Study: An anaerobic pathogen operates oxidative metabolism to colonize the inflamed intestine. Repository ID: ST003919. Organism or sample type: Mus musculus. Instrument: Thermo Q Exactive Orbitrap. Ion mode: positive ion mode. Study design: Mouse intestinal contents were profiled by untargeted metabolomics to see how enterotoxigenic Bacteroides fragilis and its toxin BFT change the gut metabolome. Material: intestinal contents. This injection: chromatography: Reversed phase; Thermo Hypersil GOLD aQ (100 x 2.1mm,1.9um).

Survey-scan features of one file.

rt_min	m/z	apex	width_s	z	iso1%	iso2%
13.95	269.0807	4.6e6	3	1	17	1
13.95	118.0861	2.5e6	1	-	-	-
13.96	118.0861	2.5e6	2	-	-	-
14.01	118.0861	2.6e6	3	-	-	-
14.04	74.0964	1.5e6	8	-	-	-
14.05	83.0608	1.7e6	6	-	-	-
14.06	74.0964	2.0e6	1	-	-	-
14.10	74.0964	2.7e6	6	1	4	-
14.11	299.0913	2.6e6	3	1	17	2
14.12	482.2934	3.0e6	2	1	29	5
14.12	464.2828	1.7e6	2	1	31	10
14.12	522.2859	1.6e6	3	1	30	6
14.12	118.0861	2.9e6	2	-	-	-
14.12	83.0608	2.0e6	7	-	-	-
14.12	553.2941	1.5e6	2	1	30	8
14.13	412.3055	9.1e5	3	1	24	-
14.14	118.0861	2.9e6	2	-	-	-
14.15	444.2954	1.2e6	2	1	26	4
14.17	84.0812	8.8e6	1	-	-	-
14.20	84.0812	9.2e6	1	-	-	-
14.20	83.0608	1.7e6	2	-	-	-
14.20	394.2256	1.1e6	4	1	19	5
14.22	118.0861	2.7e6	3	-	-	-
14.22	517.3304	6.9e6	3	1	29	5
14.22	464.2827	2.2e6	2	1	26	5
14.22	379.2952	2.1e6	2	1	25	3
14.22	500.3037	2.0e6	3	1	30	5
14.22	482.2932	1.6e6	2	1	28	5
14.22	522.2857	9.0e5	3	1	30	5
14.25	444.2952	1.1e6	3	1	25	3
14.25	515.3147	1.5e6	3	1	29	4
14.27	575.3356	1.0e6	2	1	28	5
14.27	391.2838	8.0e6	2	1	27	3
14.27	373.2734	4.0e6	2	1	27	3
14.27	379.2952	3.5e6	3	-	-	-
14.27	118.0861	2.8e6	2	-	-	-
14.27	431.2765	2.5e6	2	1	27	4
14.27	839.5635	1.5e6	2	1	57	16
14.28	426.3209	1.2e6	2	1	31	5
14.30	118.0861	2.7e6	2	-	-	-
